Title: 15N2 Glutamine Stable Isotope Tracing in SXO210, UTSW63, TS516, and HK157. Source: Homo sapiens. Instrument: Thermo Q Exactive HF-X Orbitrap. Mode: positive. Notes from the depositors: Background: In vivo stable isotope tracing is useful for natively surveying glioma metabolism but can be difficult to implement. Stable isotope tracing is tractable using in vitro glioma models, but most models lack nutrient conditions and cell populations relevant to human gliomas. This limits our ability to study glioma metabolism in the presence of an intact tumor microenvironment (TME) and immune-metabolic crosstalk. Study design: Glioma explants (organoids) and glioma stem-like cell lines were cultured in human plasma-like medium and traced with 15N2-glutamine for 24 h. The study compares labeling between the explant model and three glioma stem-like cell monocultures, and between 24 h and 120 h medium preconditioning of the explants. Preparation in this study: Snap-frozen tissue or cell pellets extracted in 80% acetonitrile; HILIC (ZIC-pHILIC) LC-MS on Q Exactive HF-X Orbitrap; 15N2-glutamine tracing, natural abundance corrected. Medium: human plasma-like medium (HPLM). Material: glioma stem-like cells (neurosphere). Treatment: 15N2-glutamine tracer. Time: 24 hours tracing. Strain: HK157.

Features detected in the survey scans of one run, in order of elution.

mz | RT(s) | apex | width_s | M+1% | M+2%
335.109 | 191 | 3.8e4 | 40 | - | -
220.061 | 191 | 3.5e4 | 29 | - | -
289.946 | 191 | 3.3e4 | 57 | - | -
171.112 | 192 | 3.7e5 | 21 | - | -
231.128 | 192 | 2.6e4 | 46 | - | -
297.153 | 193 | 8.3e4 | 32 | - | -
87.055 | 193 | 4.8e4 | 69 | - | -
113.115 | 193 | 4.5e4 | 109 | - | -
115.086 | 193 | 2.4e4 | 21 | - | -
332.321 | 195 | 3.2e4 | 7 | - | -
114.893 | 197 | 3.6e4 | 18 | - | -
212.152 | 197 | 3.0e4 | 118 | - | -
273.973 | 198 | 6.8e4 | 111 | - | -
811.600 | 198 | 2.9e4 | 32 | - | -
755.537 | 198 | 2.5e4 | 14 | - | -
202.216 | 198 | 2.5e4 | 36 | - | -
204.051 | 199 | 4.8e4 | 58 | - | -
212.102 | 199 | 3.6e4 | 26 | - | -
231.069 | 199 | 3.5e4 | 13 | - | -
332.342 | 199 | 3.4e4 | 21 | - | -
172.115 | 199 | 3.3e4 | 5 | - | -
212.037 | 199 | 2.8e4 | 98 | - | -
139.914 | 200 | 1.6e5 | 126 | - | -
257.999 | 200 | 3.4e4 | 46 | - | -
98.071 | 200 | 3.0e4 | 58 | - | -
218.153 | 200 | 2.5e4 | 20 | - | -
232.065 | 201 | 2.2e5 | 165 | - | -
112.086 | 201 | 1.7e5 | 118 | - | -
319.135 | 201 | 1.6e5 | 43 | - | -
310.200 | 201 | 5.2e4 | 60 | - | -
225.962 | 201 | 3.0e4 | 90 | - | -
207.158 | 201 | 3.0e4 | 70 | - | -
123.080 | 201 | 2.5e4 | 20 | - | -
122.081 | 202 | 4.3e5 | 30 | - | -
164.091 | 202 | 2.0e5 | 23 | - | -
224.839 | 202 | 5.0e4 | 15 | - | -
73.039 | 202 | 4.1e4 | 32 | - | -
365.206 | 202 | 2.6e4 | 68 | - | -
97.065 | 202 | 2.6e4 | 28 | - | -
72.081 | 204 | 4.6e4 | 42 | - | -
140.107 | 204 | 3.4e4 | 33 | - | -
751.543 | 204 | 2.9e4 | 43 | - | -
776.555 | 204 | 2.5e4 | 33 | - | -
247.033 | 204 | 2.4e4 | 21 | - | -
88.050 | 205 | 3.5e5 | 109 | - | -
144.065 | 205 | 5.0e4 | 23 | - | -
178.986 | 205 | 2.6e4 | 64 | - | -
122.096 | 206 | 2.0e5 | 78 | - | -
232.059 | 206 | 5.1e4 | 82 | - | -
74.060 | 206 | 4.7e4 | 16 | - | -
184.144 | 206 | 3.4e4 | 26 | - | -
194.153 | 206 | 3.2e4 | 18 | - | -
170.128 | 207 | 3.2e5 | 22 | - | -
840.571 | 207 | 3.0e4 | 43 | - | -
162.076 | 207 | 2.8e4 | 25 | - | -
405.198 | 208 | 2.7e4 | 35 | - | -
231.127 | 208 | 2.6e4 | 99 | - | -
146.081 | 209 | 1.1e5 | 20 | - | -
108.080 | 209 | 5.4e4 | 36 | - | -
151.096 | 209 | 3.5e4 | 47 | - | -
213.941 | 211 | 4.9e4 | 54 | - | -
236.017 | 211 | 2.6e4 | 28 | - | -
141.912 | 211 | 2.5e4 | 39 | - | -
85.076 | 212 | 9.8e4 | 63 | - | -
230.957 | 212 | 5.3e4 | 42 | - | -
173.078 | 212 | 3.1e4 | 39 | - | -
354.284 | 212 | 3.1e4 | 20 | - | -
813.617 | 212 | 2.4e4 | 6 | - | -
372.100 | 212 | 2.4e4 | 22 | - | -
225.051 | 213 | 1.6e5 | 126 | - | -
630.551 | 213 | 2.7e4 | 20 | - | -
239.148 | 214 | 3.0e4 | 49 | - | -
262.863 | 214 | 2.5e4 | 27 | - | -
197.967 | 215 | 7.3e4 | 82 | - | -
250.987 | 215 | 2.6e4 | 29 | - | -
217.106 | 215 | 2.6e4 | 18 | - | -
246.962 | 216 | 3.8e4 | 16 | - | -
332.343 | 216 | 3.1e4 | 26 | - | -
415.153 | 216 | 3.1e4 | 18 | - | -
184.132 | 216 | 2.6e4 | 14 | - | -
725.553 | 216 | 2.4e4 | 16 | - | -
96.921 | 218 | 2.0e5 | 190 | - | -
252.108 | 218 | 1.0e5 | 39 | - | -
103.086 | 218 | 6.0e4 | 91 | - | -
421.172 | 218 | 3.0e4 | 20 | - | -
112.895 | 219 | 2.7e5 | 116 | - | -
116.143 | 219 | 8.3e4 | 52 | - | -
98.919 | 219 | 6.6e4 | 72 | - | -
114.892 | 219 | 5.9e4 | 65 | - | -
90.074 | 219 | 3.9e4 | 48 | - | -
215.125 | 219 | 3.0e4 | 25 | - | -
351.098 | 219 | 2.4e4 | 27 | - | -
451.224 | 220 | 2.6e4 | 8 | - | -
257.099 | 221 | 4.9e4 | 20 | - | -
112.075 | 221 | 2.6e4 | 15 | - | -
824.553 | 221 | 2.5e4 | 11 | - | -
156.138 | 222 | 3.4e4 | 36 | - | -
197.091 | 222 | 2.8e4 | 26 | - | -
142.110 | 222 | 2.6e4 | 40 | - | -
110.060 | 222 | 2.6e4 | 36 | - | -
523.244 | 222 | 2.5e4 | 36 | - | -
215.102 | 222 | 2.5e4 | 28 | - | -
170.128 | 224 | 3.4e5 | 12 | - | -
262.936 | 224 | 3.8e4 | 6 | - | -
246.116 | 224 | 2.9e4 | 20 | - | -
217.106 | 225 | 2.9e4 | 11 | - | -
252.048 | 225 | 2.8e4 | 55 | - | -
131.081 | 226 | 2.3e5 | 139 | - | -
153.063 | 227 | 3.7e5 | 40 | 5 | -
245.112 | 227 | 2.7e5 | 20 | - | -
148.096 | 227 | 4.9e4 | 13 | - | -
194.117 | 227 | 4.5e4 | 12 | - | -
145.097 | 227 | 3.0e4 | 124 | - | -
184.073 | 227 | 2.9e4 | 16 | - | -
170.128 | 228 | 3.7e5 | 9 | - | -
231.055 | 228 | 3.0e4 | 19 | - | -
246.242 | 228 | 2.4e4 | 33 | - | -
224.838 | 232 | 3.6e4 | 20 | - | -
114.055 | 232 | 2.6e4 | 56 | - | -
240.881 | 232 | 2.6e4 | 86 | - | -
302.195 | 233 | 3.6e4 | 15 | - | -
118.126 | 234 | 3.9e4 | 20 | - | -
153.138 | 234 | 2.5e4 | 12 | - | -
250.024 | 234 | 2.3e4 | 38 | - | -
200.237 | 235 | 5.3e4 | 57 | - | -
118.119 | 235 | 3.8e4 | 8 | - | -
118.098 | 238 | 4.1e4 | 18 | - | -
213.159 | 238 | 3.0e4 | 18 | - | -
130.050 | 238 | 2.5e4 | 20 | - | -
231.069 | 239 | 2.9e4 | 7 | - | -
194.080 | 240 | 6.0e4 | 18 | - | -
254.018 | 240 | 4.6e4 | 21 | - | -
383.216 | 240 | 2.5e4 | 22 | - | -
118.129 | 240 | 2.5e4 | 25 | - | -
176.037 | 241 | 6.8e4 | 21 | - | -
118.147 | 242 | 5.0e4 | 8 | - | -
238.044 | 243 | 2.5e4 | 19 | - | -
116.027 | 245 | 3.9e4 | 28 | - | -
153.063 | 246 | 4.4e5 | 11 | - | -
100.112 | 246 | 1.0e5 | 25 | - | -
164.091 | 247 | 1.3e5 | 16 | - | -
202.179 | 250 | 8.4e4 | 19 | - | -
100.112 | 250 | 6.3e4 | 8 | - | -
124.039 | 250 | 3.0e4 | 31 | - | -
371.190 | 250 | 2.8e4 | 32 | - | -
167.154 | 250 | 2.6e4 | 22 | - | -
114.893 | 252 | 2.9e4 | 26 | - | -
148.096 | 253 | 4.7e5 | 6 | - | -
248.035 | 253 | 3.8e4 | 11 | - | -
98.060 | 253 | 2.5e4 | 20 | - | -
153.063 | 254 | 4.0e5 | 44 | - | -
132.101 | 254 | 1.1e5 | 5 | - | -
97.076 | 254 | 1.0e5 | 23 | - | -
239.174 | 255 | 1.2e5 | 14 | 16 | -
74.060 | 255 | 6.3e4 | 18 | - | -
231.067 | 256 | 3.5e4 | 11 | - | -
161.128 | 256 | 2.4e4 | 5 | - | -
224.837 | 259 | 4.2e4 | 16 | - | -
169.037 | 260 | 5.4e4 | 88 | - | -
231.069 | 260 | 3.3e4 | 27 | - | -
202.216 | 260 | 2.9e4 | 9 | - | -
191.102 | 260 | 2.4e4 | 14 | - | -
137.058 | 261 | 4.3e4 | 15 | - | -
377.144 | 261 | 3.7e4 | 19 | - | -
244.153 | 261 | 2.6e4 | 21 | - | -
425.180 | 262 | 2.5e4 | 18 | - | -
203.048 | 263 | 4.1e4 | 12 | - | -
118.064 | 265 | 3.0e4 | 8 | - | -
146.925 | 265 | 2.5e4 | 13 | - | -
171.112 | 266 | 4.2e5 | 61 | - | -
279.154 | 266 | 3.4e4 | 11 | - | -
322.076 | 266 | 2.6e4 | 45 | - | -
212.101 | 267 | 3.1e4 | 18 | - | -
231.069 | 267 | 2.9e4 | 19 | - | -
150.112 | 268 | 3.6e5 | 11 | 6 | 5
248.065 | 268 | 3.7e4 | 12 | - | -
118.065 | 268 | 3.0e4 | 6 | - | -
336.846 | 268 | 2.5e4 | 12 | - | -
226.083 | 269 | 2.6e5 | 8 | - | -
142.122 | 269 | 1.7e5 | 12 | - | -
124.112 | 269 | 6.5e4 | 15 | - | -
232.091 | 269 | 4.1e4 | 11 | - | -
135.080 | 269 | 3.1e4 | 7 | - | -
276.983 | 269 | 2.8e4 | 7 | - | -
274.091 | 269 | 2.7e4 | 13 | - | -
188.127 | 270 | 1.7e5 | 13 | 10 | -
176.037 | 270 | 1.4e5 | 11 | - | -
107.085 | 270 | 6.2e4 | 8 | - | -
153.090 | 270 | 4.7e4 | 22 | - | -
155.081 | 270 | 2.6e4 | 28 | - | -
297.081 | 270 | 2.6e4 | 15 | - | -
114.072 | 272 | 1.4e5 | 12 | - | -
104.107 | 272 | 1.2e5 | 16 | - | -
85.028 | 272 | 1.2e5 | 11 | - | -
114.063 | 272 | 9.1e4 | 3 | - | -
125.096 | 272 | 4.2e4 | 11 | - | -
146.081 | 272 | 3.2e4 | 26 | - | -
253.127 | 272 | 3.1e4 | 14 | - | -
188.200 | 272 | 2.6e4 | 23 | - | -
231.127 | 272 | 2.6e4 | 74 | - | -
185.164 | 273 | 1.0e5 | 33 | - | -
148.042 | 273 | 1.0e5 | 8 | - | -
171.120 | 273 | 4.6e4 | 7 | - | -
180.101 | 273 | 3.9e4 | 7 | - | -
144.065 | 273 | 3.7e4 | 25 | - | -
228.006 | 273 | 2.4e4 | 37 | - | -
178.122 | 274 | 1.2e5 | 77 | - | -
186.221 | 274 | 6.2e4 | 26 | - | -
181.993 | 274 | 5.3e4 | 19 | - | -
126.970 | 274 | 3.7e4 | 18 | - | -
300.859 | 274 | 3.1e4 | 23 | - | -
199.039 | 274 | 3.0e4 | 11 | - | -
364.879 | 274 | 2.7e4 | 60 | - | -
240.206 | 274 | 2.5e4 | 74 | - | -
95.060 | 275 | 2.1e5 | 85 | - | -
115.063 | 275 | 1.7e5 | 12 | - | -
172.118 | 275 | 9.5e4 | 7 | - | -
103.131 | 275 | 8.7e4 | 52 | - | -
249.106 | 275 | 7.3e4 | 3 | - | -
275.109 | 275 | 5.7e4 | 7 | - | -
106.086 | 275 | 4.5e4 | 16 | - | -
540.327 | 275 | 2.7e4 | 8 | - | -
112.086 | 276 | 1.7e5 | 52 | - | -
344.120 | 276 | 1.1e5 | 12 | - | -
164.091 | 276 | 6.8e4 | 7 | - | -
222.083 | 276 | 4.8e4 | 9 | - | -
172.115 | 276 | 4.7e4 | 20 | - | -
173.080 | 276 | 3.3e4 | 13 | - | -
366.102 | 276 | 3.1e4 | 9 | - | -
110.060 | 276 | 2.7e4 | 8 | - | -
174.003 | 276 | 2.6e4 | 7 | - | -
142.116 | 277 | 5.2e4 | 10 | - | -
193.133 | 277 | 2.4e4 | 45 | - | -
121.039 | 279 | 4.0e5 | 5 | - | -
335.173 | 279 | 1.1e5 | 8 | - | -
430.087 | 279 | 5.9e4 | 97 | - | -
158.030 | 279 | 4.0e4 | 9 | - | -
372.100 | 279 | 2.8e4 | 20 | - | -
186.123 | 280 | 1.1e5 | 44 | - | -
224.836 | 280 | 8.5e4 | 20 | - | -
81.045 | 280 | 8.4e4 | 107 | - | -
190.107 | 280 | 4.8e4 | 16 | - | -
212.075 | 280 | 3.5e4 | 10 | - | -
277.190 | 280 | 3.2e4 | 21 | - | -
150.076 | 280 | 2.8e4 | 21 | - | -
210.133 | 281 | 3.0e5 | 36 | 11 | -
114.044 | 281 | 2.1e5 | 9 | - | -
222.109 | 281 | 1.1e5 | 9 | - | -
222.097 | 281 | 4.3e4 | 9 | - | -
323.137 | 281 | 3.8e4 | 5 | - | -
302.055 | 281 | 3.5e4 | 10 | - | -
329.074 | 281 | 3.4e4 | 8 | - | -
204.044 | 281 | 2.6e4 | 15 | - | -
499.072 | 281 | 2.5e4 | 14 | - | -
160.096 | 281 | 2.3e4 | 36 | - | -
282.052 | 282 | 4.3e5 | 12 | 12 | 7
298.026 | 282 | 1.4e5 | 12 | - | -
212.175 | 282 | 1.2e5 | 43 | - | -
208.117 | 282 | 7.0e4 | 34 | - | -
367.030 | 282 | 6.1e4 | 9 | - | -
322.045 | 282 | 4.6e4 | 10 | - | -
162.075 | 282 | 3.7e4 | 13 | - | -
338.020 | 282 | 3.7e4 | 19 | - | -
455.184 | 282 | 3.6e4 | 9 | - | -
263.109 | 282 | 2.4e4 | 13 | - | -
126.066 | 283 | 1.7e5 | 9 | - | -
248.058 | 283 | 6.9e4 | 21 | - | -
465.204 | 283 | 6.8e4 | 8 | - | -
474.151 | 283 | 5.6e4 | 8 | - | -
487.186 | 283 | 5.5e4 | 6 | - | -
93.044 | 283 | 4.3e4 | 7 | - | -
285.123 | 283 | 3.8e4 | 9 | - | -
503.160 | 283 | 3.5e4 | 6 | - | -
309.125 | 283 | 3.3e4 | 9 | - | -
98.096 | 283 | 2.8e4 | 27 | - | -
266.079 | 284 | 3.4e5 | 10 | 10 | -
280.168 | 284 | 2.1e5 | 8 | 14 | -
248.034 | 284 | 1.9e5 | 10 | - | -
232.061 | 284 | 1.7e5 | 8 | - | -
166.072 | 284 | 9.1e4 | 7 | - | -
254.047 | 284 | 8.6e4 | 61 | - | -
443.222 | 284 | 6.6e4 | 7 | - | -
483.098 | 284 | 4.3e4 | 22 | - | -
340.011 | 284 | 2.9e4 | 8 | - | -
123.011 | 284 | 2.8e4 | 7 | - | -
268.132 | 286 | 1.1e5 | 8 | - | -
353.115 | 286 | 6.5e4 | 12 | - | -
251.053 | 286 | 5.7e4 | 14 | - | -
525.142 | 286 | 4.0e4 | 7 | - | -
383.004 | 286 | 3.4e4 | 10 | - | -
254.042 | 286 | 3.2e4 | 15 | - | -
345.048 | 286 | 2.9e4 | 12 | - | -
222.056 | 287 | 6.5e4 | 6 | - | -
550.159 | 287 | 5.0e4 | 11 | - | -
270.015 | 287 | 3.7e4 | 17 | - | -
528.177 | 288 | 7.4e4 | 8 | 31 | -
224.836 | 288 | 6.3e4 | 12 | - | -
311.145 | 288 | 2.9e4 | 9 | - | -
252.048 | 289 | 4.2e4 | 11 | - | -
566.134 | 289 | 3.7e4 | 13 | - | -
336.846 | 289 | 2.9e4 | 16 | - | -
233.149 | 289 | 2.4e4 | 9 | - | -
85.039 | 290 | 3.9e4 | 75 | - | -
102.066 | 290 | 3.7e4 | 12 | - | -
289.040 | 290 | 2.8e4 | 11 | - | -
114.893 | 291 | 2.3e4 | 34 | - | -
306.972 | 294 | 5.2e4 | 26 | - | -
273.972 | 294 | 2.7e4 | 19 | - | -
172.975 | 295 | 2.6e4 | 14 | - | -
196.983 | 295 | 2.5e4 | 8 | - | -
175.001 | 296 | 4.6e5 | 9 | - | -
132.101 | 296 | 2.1e5 | 11 | - | -
290.999 | 296 | 1.1e5 | 57 | - | -
205.964 | 296 | 3.6e4 | 6 | - | -
167.091 | 296 | 3.0e4 | 12 | - | -
246.242 | 296 | 2.6e4 | 34 | - | -
181.009 | 296 | 2.4e4 | 6 | - | -
153.063 | 297 | 2.7e5 | 48 | - | -
205.047 | 297 | 1.3e5 | 9 | - | -
100.021 | 297 | 1.1e5 | 6 | - | -
264.195 | 297 | 3.4e4 | 13 | - | -
158.173 | 297 | 2.6e4 | 18 | - | -
176.999 | 297 | 2.6e4 | 7 | - | -
189.990 | 298 | 4.7e4 | 6 | - | -
275.025 | 300 | 1.0e5 | 48 | - | -
153.138 | 300 | 2.7e4 | 30 | - | -
130.156 | 301 | 3.8e4 | 15 | - | -
157.133 | 302 | 2.3e5 | 21 | - | -
130.132 | 302 | 3.8e4 | 22 | - | -
146.154 | 302 | 2.4e4 | 31 | - | -
338.883 | 303 | 4.1e4 | 70 | - | -
244.932 | 303 | 2.9e4 | 40 | - | -
124.039 | 303 | 2.7e4 | 40 | - | -
241.154 | 304 | 1.2e5 | 9 | - | -
231.083 | 306 | 6.1e4 | 8 | - | -
320.872 | 306 | 4.1e4 | 48 | - | -
210.133 | 307 | 3.1e5 | 34 | - | -
265.138 | 307 | 9.9e4 | 11 | - | -
139.122 | 308 | 8.4e4 | 50 | - | -
212.101 | 308 | 2.4e4 | 27 | - | -
279.082 | 309 | 1.1e5 | 11 | 9 | -
115.086 | 309 | 8.8e4 | 9 | - | -
148.096 | 309 | 6.6e4 | 11 | - | -
241.127 | 310 | 1.3e5 | 9 | - | -
229.154 | 310 | 4.8e4 | 9 | - | -
80.948 | 311 | 1.2e5 | 103 | - | -
423.204 | 311 | 4.4e4 | 14 | - | -
250.179 | 311 | 3.8e4 | 9 | - | -
236.072 | 313 | 2.5e4 | 42 | - | -
98.060 | 313 | 2.5e4 | 19 | - | -
78.955 | 315 | 4.4e5 | 38 | - | -
196.094 | 315 | 7.3e4 | 7 | - | -
156.102 | 315 | 3.4e4 | 8 | - | -
159.112 | 315 | 3.0e4 | 31 | - | -
128.107 | 315 | 2.9e4 | 9 | - | -
184.144 | 316 | 2.2e5 | 7 | - | -
286.149 | 316 | 7.6e4 | 6 | - | -
132.987 | 316 | 7.1e4 | 7 | - | -
222.148 | 316 | 5.5e4 | 13 | - | -
236.164 | 316 | 4.7e4 | 8 | - | -
87.044 | 316 | 4.6e4 | 11 | - | -
148.961 | 316 | 3.6e4 | 7 | - | -
113.047 | 316 | 3.2e4 | 9 | - | -
322.909 | 316 | 2.8e4 | 33 | - | -
128.070 | 316 | 2.5e4 | 25 | - | -
228.097 | 317 | 2.6e5 | 9 | 8 | -
455.186 | 317 | 3.8e4 | 6 | - | -
157.097 | 318 | 3.8e4 | 8 | - | -
144.101 | 320 | 5.0e4 | 13 | - | -
315.163 | 321 | 5.2e4 | 11 | - | -
144.929 | 321 | 3.6e4 | 5 | - | -
127.123 | 321 | 3.0e4 | 32 | - | -
353.119 | 321 | 2.5e4 | 11 | - | -
129.138 | 321 | 2.5e4 | 13 | - | -
337.145 | 322 | 1.5e5 | 12 | - | -
213.123 | 322 | 5.3e4 | 37 | - | -
118.068 | 323 | 2.3e4 | 14 | - | -
164.091 | 324 | 6.0e4 | 7 | - | -
88.112 | 324 | 5.4e4 | 5 | - | -
163.933 | 324 | 2.6e4 | 27 | - | -
308.849 | 324 | 2.3e4 | 13 | - | -
125.107 | 325 | 1.2e5 | 25 | - | -
165.086 | 325 | 7.0e4 | 8 | - | -
134.081 | 325 | 5.3e4 | 8 | - | -
146.081 | 325 | 4.0e4 | 19 | - | -
130.122 | 325 | 2.8e4 | 12 | - | -
127.072 | 327 | 4.3e4 | 12 | - | -
170.124 | 327 | 3.6e4 | 12 | - | -
129.065 | 327 | 2.8e4 | 7 | - | -
158.153 | 328 | 3.1e5 | 23 | 9 | -
88.021 | 328 | 5.6e4 | 13 | - | -
76.075 | 328 | 5.2e4 | 34 | - | -
165.050 | 329 | 4.5e5 | 13 | - | -
118.065 | 329 | 1.3e5 | 6 | - | -
134.026 | 329 | 1.3e5 | 7 | - | -
94.045 | 329 | 3.5e4 | 29 | - | -
262.110 | 329 | 3.4e4 | 22 | - | -
84.911 | 329 | 2.5e4 | 14 | - | -
228.006 | 329 | 2.4e4 | 22 | - | -
226.023 | 330 | 2.5e5 | 9 | - | -
